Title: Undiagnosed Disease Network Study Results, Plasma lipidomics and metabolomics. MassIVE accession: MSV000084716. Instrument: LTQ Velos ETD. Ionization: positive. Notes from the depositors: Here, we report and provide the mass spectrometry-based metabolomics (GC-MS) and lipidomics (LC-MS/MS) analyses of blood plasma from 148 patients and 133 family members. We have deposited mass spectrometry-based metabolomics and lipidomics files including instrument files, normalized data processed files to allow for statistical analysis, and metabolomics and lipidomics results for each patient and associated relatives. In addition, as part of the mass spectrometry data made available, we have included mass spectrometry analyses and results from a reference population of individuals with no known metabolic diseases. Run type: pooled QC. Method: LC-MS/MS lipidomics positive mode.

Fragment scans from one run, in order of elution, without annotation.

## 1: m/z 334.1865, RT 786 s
masses: [97.0867, 99.0440, 101.1351, 109.1370, 111.0700, 113.1129, 149.1566, 157.0927, 167.0906, 169.1642, 171.0752, 183.1050, 187.1541, 204.2130, 215.2472, 243.1374, 271.3091, 292.2497, 299.1604, 306.2595, 316.2552, 317.1905]
heights: [28, 20, 27, 10, 10, 9, 22, 20, 11, 24, 21, 8, 9, 12, 19, 9, 9, 8, 22, 10, 94, 100]

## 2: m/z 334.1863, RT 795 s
masses: [97.0457, 99.0598, 109.0709, 111.1271, 113.1126, 115.1330, 125.1119, 131.0870, 139.1254, 149.1278, 157.1939, 167.0561, 169.0739, 171.1709, 215.1779, 274.1847, 288.2502, 290.2451, 298.2065, 299.3315, 316.2908, 317.1727]
heights: [26, 28, 17, 10, 14, 18, 9, 10, 12, 14, 27, 18, 27, 32, 23, 15, 9, 8, 8, 10, 83, 100]

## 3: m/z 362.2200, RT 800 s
masses: [97.0866, 99.0609, 101.0553, 109.1189, 113.0324, 115.1266, 123.0787, 157.0514, 231.2703, 232.1938, 302.1762, 326.3388, 327.2606, 344.3249, 345.1648]
heights: [6, 17, 8, 4, 13, 7, 6, 11, 5, 6, 8, 5, 10, 32, 100]

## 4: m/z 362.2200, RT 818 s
masses: [97.1261, 99.0615, 101.1300, 111.0527, 113.0282, 115.1268, 123.0980, 132.1440, 137.1306, 157.1558, 215.0486, 232.2322, 260.2750, 285.2066, 302.2745, 303.2964, 326.3183, 327.1525, 344.3032, 345.2185]
heights: [10, 11, 9, 8, 12, 4, 7, 7, 5, 11, 5, 5, 7, 5, 8, 5, 5, 9, 33, 100]

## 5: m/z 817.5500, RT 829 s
masses: [283.0074, 535.4962, 547.2438, 557.5698, 573.4369, 575.6235, 631.3730, 632.5358, 685.3523, 687.5377, 688.5210, 743.5081, 744.4634, 757.5912, 773.7982, 799.6840, 800.7484]
heights: [100, 31, 5, 23, 5, 10, 4, 5, 4, 16, 8, 5, 7, 15, 6, 17, 14]

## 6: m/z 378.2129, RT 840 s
masses: [97.0886, 99.0746, 101.1112, 111.1207, 113.0992, 115.1414, 123.0730, 125.1045, 141.1664, 157.2010, 159.1601, 195.1152, 231.1138, 248.2590, 318.2316, 321.3780, 332.3490, 342.1338, 343.1947, 359.2782, 360.3961, 361.2098]
heights: [35, 43, 14, 18, 27, 41, 26, 10, 17, 43, 8, 8, 12, 26, 32, 7, 16, 9, 16, 23, 100, 97]

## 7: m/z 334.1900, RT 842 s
masses: [99.1231, 107.0811, 109.0668, 111.0796, 113.1355, 123.1661, 131.1371, 149.0637, 151.1870, 157.1543, 167.0782, 169.2184, 171.1646, 203.2399, 204.1046, 215.1427, 267.2590, 271.2099, 274.2146, 299.3134, 316.2525, 317.1774]
heights: [10, 6, 9, 14, 24, 10, 10, 16, 6, 25, 19, 25, 27, 6, 7, 26, 10, 7, 11, 19, 77, 100]

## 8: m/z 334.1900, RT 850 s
masses: [97.0830, 99.1032, 101.1240, 109.1123, 111.1100, 115.0981, 123.1340, 125.0769, 149.1244, 157.1435, 163.0932, 169.0742, 171.1818, 204.2143, 215.1828, 236.1993, 257.3138, 292.3063, 299.1889, 306.3830, 316.3801, 317.2773]
heights: [25, 18, 35, 10, 11, 33, 14, 7, 19, 21, 6, 34, 30, 7, 21, 6, 12, 12, 16, 7, 70, 100]

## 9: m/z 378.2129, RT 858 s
masses: [101.1370, 109.1408, 111.0761, 113.1054, 121.1354, 137.0954, 141.1275, 151.1557, 157.1406, 191.2106, 231.2215, 248.1272, 262.7139, 301.2187, 318.1111, 320.2720, 334.2025, 336.2643, 342.3513, 343.2785, 360.2579, 361.2615]
heights: [32, 13, 29, 37, 11, 11, 26, 10, 52, 10, 14, 41, 12, 9, 41, 12, 10, 9, 19, 34, 100, 96]

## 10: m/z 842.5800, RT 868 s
masses: [337.2890, 343.1776, 523.5062, 565.1902, 581.4285, 628.5286, 640.4265, 656.6290, 712.4115, 744.4602, 763.0532, 765.7917, 768.7270, 782.4932, 783.5900, 785.3450, 804.8642, 806.7722, 807.6915, 812.6182, 824.2767, 825.1567]
heights: [15, 18, 18, 21, 21, 18, 23, 15, 33, 16, 17, 23, 27, 64, 29, 19, 21, 43, 27, 33, 100, 69]

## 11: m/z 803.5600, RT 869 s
masses: [184.0738, 219.1749, 220.1782, 221.1813]
heights: [10, 100, 77, 19]

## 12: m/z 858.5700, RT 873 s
masses: [422.1125, 494.8745, 598.6207, 619.9328, 639.6921, 640.4679, 698.5230, 728.6181, 746.2433, 772.9153, 773.5908, 798.6948, 799.5438, 800.6164, 812.5145, 814.5817, 815.5603, 822.6305, 823.5992, 840.5021, 841.6445, 849.8272]
heights: [17, 16, 17, 19, 16, 100, 16, 35, 19, 22, 32, 52, 32, 19, 16, 26, 16, 33, 23, 79, 57, 25]

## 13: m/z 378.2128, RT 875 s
masses: [97.0686, 99.0230, 101.1258, 113.0584, 115.1511, 123.1112, 125.1515, 137.1311, 141.0702, 142.0889, 156.9679, 195.2045, 231.2066, 248.1685, 316.2875, 318.1817, 320.2357, 342.4202, 343.2448, 359.2848, 360.3017, 361.2061]
heights: [28, 38, 16, 33, 25, 23, 7, 11, 21, 12, 35, 10, 9, 17, 7, 22, 9, 10, 12, 16, 100, 69]

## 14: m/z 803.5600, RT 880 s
masses: [184.0738, 185.0770, 219.1750, 220.1784, 221.1815, 803.5533]
heights: [100, 10, 33, 26, 6, 5]

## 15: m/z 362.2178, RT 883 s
masses: [99.0586, 101.1150, 109.1265, 111.0992, 113.1236, 115.1338, 123.0452, 157.1096, 181.0891, 221.0925, 232.1418, 243.1931, 285.2039, 299.0816, 302.2029, 304.2313, 326.3274, 327.1859, 343.3150, 344.4154, 345.1888]
heights: [14, 10, 5, 8, 10, 7, 9, 14, 6, 4, 5, 6, 7, 5, 12, 4, 8, 13, 7, 55, 100]

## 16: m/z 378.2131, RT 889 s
masses: [95.1222, 99.0867, 101.1135, 111.0305, 113.1283, 115.0601, 139.1178, 142.1316, 157.1279, 171.1537, 191.1258, 195.0940, 231.1508, 248.2502, 290.2770, 318.1194, 320.3405, 342.2493, 343.3220, 359.4267, 360.3204, 361.2154]
heights: [11, 49, 29, 23, 32, 45, 8, 9, 44, 8, 9, 12, 9, 36, 9, 21, 10, 15, 25, 13, 100, 80]

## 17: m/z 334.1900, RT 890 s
masses: [97.0902, 101.1085, 109.1081, 113.0299, 115.1373, 123.1077, 131.1296, 149.0807, 156.9879, 167.1385, 169.1629, 171.1446, 204.2420, 215.0611, 241.1562, 249.2839, 257.2025, 276.2518, 297.9876, 299.1331, 316.3104, 317.1676]
heights: [42, 39, 16, 21, 25, 11, 9, 26, 19, 13, 24, 31, 8, 20, 7, 9, 8, 13, 11, 24, 81, 100]

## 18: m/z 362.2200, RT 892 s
masses: [97.1043, 99.1065, 111.1432, 113.0434, 115.0534, 123.1487, 157.0453, 232.1500, 243.3041, 287.1909, 295.2491, 302.1817, 303.2614, 317.2388, 319.3861, 327.2990, 344.3017, 345.1736]
heights: [6, 21, 10, 12, 8, 7, 9, 5, 5, 5, 4, 7, 5, 6, 4, 9, 51, 100]

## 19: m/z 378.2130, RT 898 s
masses: [97.0797, 99.1037, 101.0454, 111.1083, 113.0721, 115.0579, 123.1027, 125.1473, 140.9999, 155.1644, 157.1456, 158.1596, 195.1292, 231.2346, 248.1462, 290.2502, 318.1599, 320.2562, 343.2747, 359.2859, 360.3305, 361.2276]
heights: [32, 54, 19, 18, 27, 35, 27, 8, 16, 9, 41, 8, 12, 12, 29, 9, 14, 10, 11, 17, 100, 87]

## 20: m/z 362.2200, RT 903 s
masses: [97.1327, 99.0443, 111.1254, 113.0486, 115.0903, 123.0883, 141.0305, 157.1558, 181.0890, 243.2086, 260.2918, 302.3239, 303.2012, 317.3347, 327.2607, 344.3515, 345.2175]
heights: [12, 14, 6, 13, 9, 10, 5, 10, 4, 6, 5, 5, 8, 5, 13, 32, 100]

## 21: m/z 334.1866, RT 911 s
masses: [97.1330, 99.0672, 101.1153, 109.1363, 111.1096, 113.0913, 123.1471, 131.0667, 141.1767, 149.0881, 157.1287, 167.1632, 171.1282, 204.1921, 215.1760, 257.2004, 274.2595, 276.3217, 298.1555, 299.2574, 316.1718, 317.2874]
heights: [25, 14, 28, 12, 9, 17, 7, 11, 12, 10, 17, 12, 19, 9, 22, 7, 10, 9, 9, 15, 79, 100]

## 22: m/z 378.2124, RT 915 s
masses: [84.9757, 95.0187, 97.0707, 99.0194, 101.1330, 111.1320, 113.0034, 115.0916, 123.0580, 141.1238, 155.0674, 157.1432, 159.0211, 195.2331, 231.1790, 248.2490, 311.2686, 318.2023, 342.2956, 343.1813, 360.2418, 361.2631]
heights: [12, 12, 37, 47, 25, 14, 33, 34, 23, 25, 17, 44, 14, 16, 11, 30, 11, 28, 15, 27, 93, 100]

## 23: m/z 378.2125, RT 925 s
masses: [97.0920, 99.0123, 110.9958, 113.0215, 115.1137, 123.1005, 141.0245, 142.0981, 155.1356, 157.1121, 171.1449, 195.1104, 231.1531, 248.2165, 318.1921, 336.3181, 342.3983, 343.2693, 359.1650, 360.2996, 361.1837, 369.4437]
heights: [25, 45, 16, 15, 35, 16, 24, 10, 7, 32, 11, 9, 11, 22, 26, 7, 9, 16, 28, 100, 74, 11]

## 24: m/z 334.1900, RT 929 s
masses: [97.0445, 99.1168, 111.1427, 113.1142, 115.1269, 123.0883, 141.1723, 149.1087, 151.1743, 157.1298, 167.2069, 169.1645, 171.1742, 204.1311, 215.2130, 229.1850, 257.0937, 259.0631, 274.1913, 299.2290, 316.2336, 317.1589]
heights: [23, 13, 7, 31, 22, 6, 6, 9, 7, 17, 16, 27, 22, 10, 28, 11, 9, 8, 17, 26, 79, 100]

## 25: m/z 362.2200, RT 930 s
masses: [97.1025, 99.1285, 101.0885, 109.1336, 110.9996, 113.0600, 115.1166, 123.1282, 141.1541, 157.0921, 181.1938, 232.1902, 243.2806, 259.3076, 260.2424, 285.2378, 299.2777, 302.3042, 303.2301, 327.3212, 344.3877, 345.2027]
heights: [14, 21, 8, 5, 8, 12, 6, 12, 5, 16, 4, 7, 6, 5, 5, 5, 4, 11, 4, 6, 32, 100]

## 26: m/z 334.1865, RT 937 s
masses: [97.0758, 99.0693, 109.1226, 111.0646, 113.1502, 139.0542, 149.1900, 157.1986, 167.1610, 169.1408, 171.2095, 187.1072, 215.1992, 243.2344, 257.2623, 259.2414, 260.2508, 274.2001, 276.1519, 299.2624, 316.2868, 317.2141]
heights: [32, 14, 16, 14, 20, 6, 9, 20, 13, 20, 14, 8, 26, 7, 9, 8, 6, 14, 11, 14, 76, 100]

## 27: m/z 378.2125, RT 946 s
masses: [97.0576, 111.0952, 113.0591, 115.1578, 123.0780, 141.1241, 142.0583, 155.1965, 157.1293, 171.0633, 191.2298, 195.1795, 231.1483, 248.1265, 290.3292, 318.1551, 319.1154, 342.3476, 343.1998, 359.3471, 360.3393, 361.2357]
heights: [32, 19, 24, 27, 22, 21, 10, 9, 38, 6, 10, 9, 8, 23, 12, 16, 7, 11, 21, 17, 100, 63]

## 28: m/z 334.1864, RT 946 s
masses: [97.0875, 99.0453, 101.1377, 109.1010, 111.1133, 113.1023, 115.0626, 125.1466, 141.1373, 149.0375, 153.1406, 155.0845, 157.0779, 167.1591, 169.1281, 171.1583, 215.1765, 274.1124, 288.3039, 299.1418, 316.1404, 317.1246]
heights: [17, 16, 21, 15, 17, 18, 13, 8, 9, 13, 9, 13, 19, 23, 29, 22, 19, 29, 8, 19, 67, 100]

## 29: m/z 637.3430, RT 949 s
masses: [353.2038, 367.2083, 375.1313, 385.2030, 431.1721, 431.8354, 581.2787]
heights: [6, 11, 38, 4, 100, 4, 7]

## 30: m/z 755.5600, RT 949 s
masses: [184.0736, 185.0772, 272.2967, 570.5478]
heights: [97, 12, 5, 100]
